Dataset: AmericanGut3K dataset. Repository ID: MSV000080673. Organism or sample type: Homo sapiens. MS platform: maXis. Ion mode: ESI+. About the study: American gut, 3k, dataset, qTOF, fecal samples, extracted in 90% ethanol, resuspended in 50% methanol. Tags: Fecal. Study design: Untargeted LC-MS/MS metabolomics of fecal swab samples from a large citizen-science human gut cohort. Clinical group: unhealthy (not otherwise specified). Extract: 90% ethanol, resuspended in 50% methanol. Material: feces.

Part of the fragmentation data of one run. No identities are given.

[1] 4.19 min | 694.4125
tall, above 50% of base peak: 694.4157
medium, 10-50%: 569.3395
short, below 10%: 184.1031; 101.0507; 315.1015; 345.1472; 157.0880; 156.1158; 521.1956; 213.0895; 529.1819; 221.1111; 576.7867; 538.1106; 568.3193; 668.9904; 531.8066; 427.2244

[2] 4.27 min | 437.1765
tall, above 50% of base peak: 437.1810
medium, 10-50%: 197.9401; 207.0919; 193.0834; 179.1077; 89.0596; 180.0784; 227.0948; 306.1760; 155.0966; 206.0834
short, below 10%: 128.0439; 423.2586; 379.1707; 153.0714; 185.0725; 379.0416; 388.1283

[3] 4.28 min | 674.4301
tall, above 50% of base peak: 199.1310; 674.4354
medium, 10-50%: 133.0862; 89.0581; 200.1295; 219.1219; 124.0827; 177.1079; 256.8247; 229.1469; 535.2619; 243.1517; 80.0550; 175.1010; 361.7025; 250.8078; 395.1656; 545.5820

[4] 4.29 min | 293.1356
tall, above 50% of base peak: 293.1375
medium, 10-50%: 233.1156; 211.1337; 291.2018; 88.0757; 208.1800; 291.1250
short, below 10%: 262.1534; 205.0191; 191.0861; 143.9853; 175.1100; 171.1226; 109.0636; 211.1128; 155.1022; 243.0550; 109.0986

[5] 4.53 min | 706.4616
tall, above 50% of base peak: 706.4647
medium, 10-50%: 143.1047; 89.0583; 678.0302; 322.1903; 700.6748; 144.1042; 109.0624; 704.9237; 301.8406; 627.4412; 658.4088
short, below 10%: 146.0937; 232.1318; 351.0656; 688.6340; 168.1064; 177.1050

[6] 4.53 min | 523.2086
tall, above 50% of base peak: 523.2133
medium, 10-50%: 463.1870; 117.0701; 146.0918; 327.2033; 521.3382; 95.0852; 117.0864; 207.7921; 209.0690; 239.1516; 465.8566; 385.1763
short, below 10%: 145.0982; 223.1321; 225.0682; 102.0644; 295.8798

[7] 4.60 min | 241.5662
tall, above 50% of base peak: 142.0676; 186.8338; 190.0277; 184.0437; 111.0209; 143.1640; 165.1318
medium, 10-50%: 101.0052; 113.0615; 123.0841; 139.0702; 198.0865; 119.0124; 100.1109; 205.0173; 85.0985; 114.0332

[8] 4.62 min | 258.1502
tall, above 50% of base peak: 198.1836; 198.0914; 199.0998; 184.0757; 240.2816; 186.0529; 172.0755; 183.0682; 181.2246; 199.0848; 225.9591; 156.1729
medium, 10-50%: 143.0921; 146.0578; 159.0649; 185.0859; 162.0628; 207.1114

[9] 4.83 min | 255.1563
tall, above 50% of base peak: 255.1593
medium, 10-50%: 223.0903
short, below 10%: 240.1172; 220.7736; 106.0700; 89.0608; 167.1458; 162.9037; 157.0172; 109.1023; 221.2746; 239.1437

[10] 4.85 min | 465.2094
tall, above 50% of base peak: 465.2125
medium, 10-50%: 119.0842; 405.1843
short, below 10%: 265.1736; 187.1491; 463.2734; 147.1133; 386.2267; 145.1001; 185.1122; 101.0710; 347.1911; 408.2085; 417.1733; 407.2101; 345.1646; 105.0672; 351.1655

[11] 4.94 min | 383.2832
tall, above 50% of base peak: 171.1379
medium, 10-50%: 365.2539; 172.1415
short, below 10%: 133.0845; 381.1895; 366.2556

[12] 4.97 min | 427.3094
tall, above 50% of base peak: 171.1375
medium, 10-50%: 409.2800; 172.1407
short, below 10%: 410.2854; 89.0588; 427.3088; 177.1111; 133.0858; 411.2822

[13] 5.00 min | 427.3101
tall, above 50% of base peak: 171.1376
medium, 10-50%: 409.2809; 172.1410
short, below 10%: 410.2882; 89.0605; 427.3126

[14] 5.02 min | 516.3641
tall, above 50% of base peak: 171.1375
medium, 10-50%: 514.3585; 497.3324; 172.1406
short, below 10%: 498.3338; 89.0591; 133.0849; 177.1118; 303.2166; 516.3607

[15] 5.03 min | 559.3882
tall, above 50% of base peak: 171.1375
medium, 10-50%: 541.3575; 559.3878; 172.1413
short, below 10%: 542.3619; 133.0852; 89.0586; 177.1115; 303.2149; 543.3640; 173.1433

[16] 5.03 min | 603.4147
tall, above 50% of base peak: 171.1375
medium, 10-50%: 603.4150; 172.1416; 585.3848
short, below 10%: 89.0591; 133.0844; 586.3912; 177.1132; 463.2509; 173.1424; 587.3932; 303.2155; 127.1111; 215.1627

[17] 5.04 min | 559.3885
tall, above 50% of base peak: 171.1376
medium, 10-50%: 541.3584; 559.3871; 172.1410
short, below 10%: 542.3615; 133.0854; 89.0589; 177.1112; 303.2169; 221.1369; 215.1620; 173.1411

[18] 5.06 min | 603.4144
tall, above 50% of base peak: 171.1376
medium, 10-50%: 603.4142; 585.3846; 172.1406
short, below 10%: 586.3876; 133.0852; 89.0592; 177.1117; 303.2155; 587.3840; 173.1433

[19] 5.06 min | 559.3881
tall, above 50% of base peak: 171.1377
medium, 10-50%: 541.3575; 559.3879; 172.1409
short, below 10%: 133.0858; 89.0592; 542.3622; 177.1121; 173.1434; 303.2132; 419.2223

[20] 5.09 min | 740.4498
tall, above 50% of base peak: 740.4506
short, below 10%: 171.1376; 595.3289; 172.1425

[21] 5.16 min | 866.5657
tall, above 50% of base peak: 171.1371; 866.5579
medium, 10-50%: 172.1409; 133.0840
short, below 10%: 848.3922; 863.4959; 491.2359; 131.0565; 177.1124; 708.9094; 145.0979; 199.1396; 671.9984; 855.9719; 864.0173; 385.0839; 749.6295; 812.3560

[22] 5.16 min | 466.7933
tall, above 50% of base peak: 171.1369
medium, 10-50%: 391.1514; 89.0593; 172.1393; 347.1807; 287.1606; 243.1627
short, below 10%: 188.0962; 407.2076; 303.2113; 458.7842; 207.1725; 177.1128; 459.0592; 143.0351; 445.2554; 144.0835; 392.1507

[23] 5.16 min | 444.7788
tall, above 50% of base peak: 171.1366
medium, 10-50%: 177.1116
short, below 10%: 172.1383; 133.0839; 429.1179; 436.7733; 205.1583; 147.1181; 89.0577; 105.0703; 142.1032; 430.1196; 127.1152; 131.0815; 443.2051; 193.0527; 343.2157; 436.2781

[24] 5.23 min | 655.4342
tall, above 50% of base peak: 371.2584; 325.2540; 389.2679
medium, 10-50%: 353.2471; 372.2610; 653.2786; 326.2528; 343.1314; 655.4353; 89.0579
short, below 10%: 267.1725; 390.2682; 358.1605; 229.1540; 268.1749; 211.1445; 357.1545; 213.1673

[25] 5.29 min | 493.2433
tall, above 50% of base peak: 493.2415
medium, 10-50%: 433.2246; 109.0974; 373.1948; 367.0973; 233.0281; 275.2038; 291.2052; 147.0837; 173.1305; 434.2104; 215.1820; 155.0045; 115.0522; 405.1731; 414.2606
short, below 10%: 121.0980; 353.2202

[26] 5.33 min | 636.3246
tall, above 50% of base peak: 199.1470; 559.2780
medium, 10-50%: 581.2596; 129.0685; 636.3190; 131.0821; 143.0818; 257.1891; 557.2827; 117.0686; 200.1499; 274.2220; 560.2789; 577.2693; 128.0626; 157.0987; 339.1910; 119.0838

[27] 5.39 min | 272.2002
tall, above 50% of base peak: 272.1989
medium, 10-50%: 172.0740; 254.2466
short, below 10%: 270.1873; 184.0747; 159.0685; 185.0771; 183.1881; 255.2469; 255.2712; 246.2201; 175.1017; 255.1542; 155.0902; 213.1879; 256.2573; 186.0816; 83.0850

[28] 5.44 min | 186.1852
tall, above 50% of base peak: 186.1847
medium, 10-50%: 186.1167
short, below 10%: 186.1350; 186.2207

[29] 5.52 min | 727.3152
tall, above 50% of base peak: 727.3231; 725.3322
medium, 10-50%: 225.1636; 323.2552; 667.2954; 668.2993; 665.3152; 183.1129; 607.3043; 545.2816; 725.3835; 131.0849; 485.2502; 605.2943
short, below 10%: 342.2197; 365.2083; 703.3436; 218.1331

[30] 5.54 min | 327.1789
tall, above 50% of base peak: 327.1765
medium, 10-50%: 185.0244; 99.0782; 150.1057; 232.9223
short, below 10%: 137.0990; 208.1785; 85.0966; 199.0425; 325.1661; 105.0462; 227.1567; 164.1534; 119.0840; 249.1817; 185.1283; 217.1638; 91.0534

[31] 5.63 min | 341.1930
tall, above 50% of base peak: 341.1945
short, below 10%: 121.0972; 339.2375; 223.1842; 185.0309; 95.0786; 81.0713; 83.0852; 134.9918; 135.1075; 322.2869; 241.1738; 119.0879; 123.0766; 163.1513; 224.2327; 295.1865; 187.1511

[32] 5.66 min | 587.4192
tall, above 50% of base peak: 199.1687
medium, 10-50%: 569.3893; 200.1725; 587.4205
short, below 10%: 133.0854; 89.0591; 570.3923; 177.1118; 331.2491; 571.3988; 201.1752; 584.2726

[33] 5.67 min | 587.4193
tall, above 50% of base peak: 199.1687
medium, 10-50%: 569.3897; 587.4188; 200.1725
short, below 10%: 570.3914; 133.0856; 89.0596; 177.1113; 201.1751; 331.2454; 571.3967

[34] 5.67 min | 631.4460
tall, above 50% of base peak: 199.1689
medium, 10-50%: 631.4469; 613.4177; 200.1725
short, below 10%: 133.0853; 89.0594; 614.4190; 177.1123; 463.2497; 201.1754

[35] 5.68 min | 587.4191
tall, above 50% of base peak: 199.1689
medium, 10-50%: 569.3899; 587.4202; 200.1721
short, below 10%: 570.3935; 133.0845; 89.0592; 177.1109; 331.2492; 571.3978

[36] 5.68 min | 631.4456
tall, above 50% of base peak: 199.1689
medium, 10-50%: 631.4464; 200.1725; 613.4162
short, below 10%: 133.0856; 89.0595; 614.4225; 177.1131; 463.2543; 243.1951; 615.4203

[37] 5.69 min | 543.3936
tall, above 50% of base peak: 199.1689
medium, 10-50%: 525.3630; 200.1725
short, below 10%: 543.3925; 526.3668; 133.0863; 89.0590; 177.1108; 527.3673; 201.1750; 375.1971

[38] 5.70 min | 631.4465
tall, above 50% of base peak: 199.1690
medium, 10-50%: 631.4468; 200.1729; 613.4163
short, below 10%: 133.0855; 89.0591; 614.4179; 177.1116; 201.1752; 463.2514; 243.1951

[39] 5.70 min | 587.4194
tall, above 50% of base peak: 199.1688
medium, 10-50%: 200.1727; 569.3892; 587.4199
short, below 10%: 133.0850; 570.3948; 89.0591; 177.1109; 419.2260

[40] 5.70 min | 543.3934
tall, above 50% of base peak: 199.1689
medium, 10-50%: 525.3640; 200.1723
short, below 10%: 543.3940; 526.3673; 89.0590; 133.0852; 177.1124; 527.3737; 201.1754; 331.2455

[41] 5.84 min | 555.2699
tall, above 50% of base peak: 555.2773
medium, 10-50%: 553.3381; 133.0931; 495.2611; 553.2879; 177.1253; 201.1651
short, below 10%: 129.0510; 496.2589; 199.1713; 435.2352; 552.3074; 353.2448; 227.1960; 310.2079; 337.1588; 433.2712; 289.1102

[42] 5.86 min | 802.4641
tall, above 50% of base peak: 476.2756
medium, 10-50%: 433.2277; 133.0885; 477.2765; 399.1409; 510.8350; 313.2685
short, below 10%: 222.1493; 724.4453; 757.5696; 798.4689; 565.7786; 195.0042; 199.1694; 641.3329; 798.4113; 131.0691; 523.2798

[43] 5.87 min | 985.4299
tall, above 50% of base peak: 985.4236; 983.4566
medium, 10-50%: 169.0991; 982.4268; 183.1197; 209.1304; 925.4170; 322.2673; 121.0975; 371.1538; 385.1749; 303.2115; 363.2278; 865.3915; 423.2426; 215.1395
short, below 10%: 659.4427; 805.3836

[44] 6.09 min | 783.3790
tall, above 50% of base peak: 783.3790; 781.4025
medium, 10-50%: 229.1438; 133.0879; 543.2939; 721.3796; 779.3769; 780.4672; 780.3846; 171.1189; 781.5181; 601.3302
short, below 10%: 171.1437; 541.3163; 779.5186; 479.2725; 481.2938; 723.3800

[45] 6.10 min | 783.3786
tall, above 50% of base peak: 783.3822; 781.3979
medium, 10-50%: 723.3471; 721.3751; 779.3830; 282.2274; 664.3326; 661.3466; 171.1386; 780.3843; 133.0861; 541.3253; 185.1176; 724.3661; 603.3062; 781.3309; 780.4800; 203.1698

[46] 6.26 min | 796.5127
tall, above 50% of base peak: 796.5131
short, below 10%: 793.4766; 793.9818; 227.2003; 228.2037; 595.3324; 794.4787; 133.0855; 792.5556; 89.0598; 793.5578; 177.1103

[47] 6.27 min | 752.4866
tall, above 50% of base peak: 752.4863
short, below 10%: 749.4528; 749.9532; 551.3054; 133.0853; 227.2010; 228.2039; 89.0597; 750.4539; 177.1119

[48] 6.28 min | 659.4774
tall, above 50% of base peak: 227.2003
medium, 10-50%: 659.4778; 228.2036; 641.4477
short, below 10%: 133.0855; 89.0590; 642.4506; 177.1113; 463.2513; 221.1385; 229.2062

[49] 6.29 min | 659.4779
tall, above 50% of base peak: 227.2004
medium, 10-50%: 659.4776; 228.2037; 641.4476
short, below 10%: 133.0854; 89.0593; 642.4507; 177.1117; 221.1393; 463.2512; 229.2059; 597.4223; 643.4572; 265.1637

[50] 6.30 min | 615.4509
tall, above 50% of base peak: 227.2003
medium, 10-50%: 228.2037; 615.4506; 597.4210
short, below 10%: 89.0594; 133.0859; 598.4231; 177.1115; 419.2245; 229.2058; 221.1387

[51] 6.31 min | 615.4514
tall, above 50% of base peak: 227.2003
medium, 10-50%: 615.4513; 228.2036; 597.4210
short, below 10%: 598.4250; 133.0854; 89.0591; 177.1115; 229.2063; 221.1376; 419.2249; 599.4244; 553.3927

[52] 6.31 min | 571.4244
tall, above 50% of base peak: 227.2003
medium, 10-50%: 228.2038; 553.3954
short, below 10%: 571.4251; 554.3976; 133.0849; 89.0592; 177.1109; 229.2070; 555.4004; 359.2805

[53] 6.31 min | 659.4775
tall, above 50% of base peak: 227.2002
medium, 10-50%: 659.4775; 228.2037
short, below 10%: 641.4487; 133.0855; 89.0594; 642.4527; 177.1123; 463.2521; 229.2065; 597.4233

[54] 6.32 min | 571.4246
tall, above 50% of base peak: 227.2005
medium, 10-50%: 553.3956; 228.2038; 571.4251
short, below 10%: 554.3983; 133.0853; 89.0593; 177.1115; 229.2078; 359.2783; 555.4042; 221.1370

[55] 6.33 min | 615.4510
tall, above 50% of base peak: 227.2003
medium, 10-50%: 228.2037; 615.4515; 597.4218
short, below 10%: 89.0592; 133.0854; 598.4249; 177.1114; 229.2048; 419.2257

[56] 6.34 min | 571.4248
tall, above 50% of base peak: 227.2002
medium, 10-50%: 553.3951; 228.2036
short, below 10%: 571.4248; 554.3981; 133.0849; 89.0591; 177.1116; 229.2068

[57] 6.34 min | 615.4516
tall, above 50% of base peak: 227.2004
medium, 10-50%: 228.2034; 615.4503; 597.4211
short, below 10%: 133.0854; 89.0589; 598.4250; 177.1116; 229.2059; 419.2263

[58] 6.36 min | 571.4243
tall, above 50% of base peak: 227.2002
medium, 10-50%: 228.2034; 553.3942
short, below 10%: 571.4238; 554.3987; 133.0855; 89.0594; 177.1118; 229.2070; 555.3982

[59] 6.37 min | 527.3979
tall, above 50% of base peak: 227.2002
medium, 10-50%: 228.2032; 509.3680
short, below 10%: 527.3967; 510.3711; 133.0846; 89.0591; 229.2069; 177.1109

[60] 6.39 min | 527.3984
tall, above 50% of base peak: 227.2001
medium, 10-50%: 509.3677; 228.2033
short, below 10%: 510.3705; 527.3986; 133.0859; 89.0592; 177.1105; 229.2066
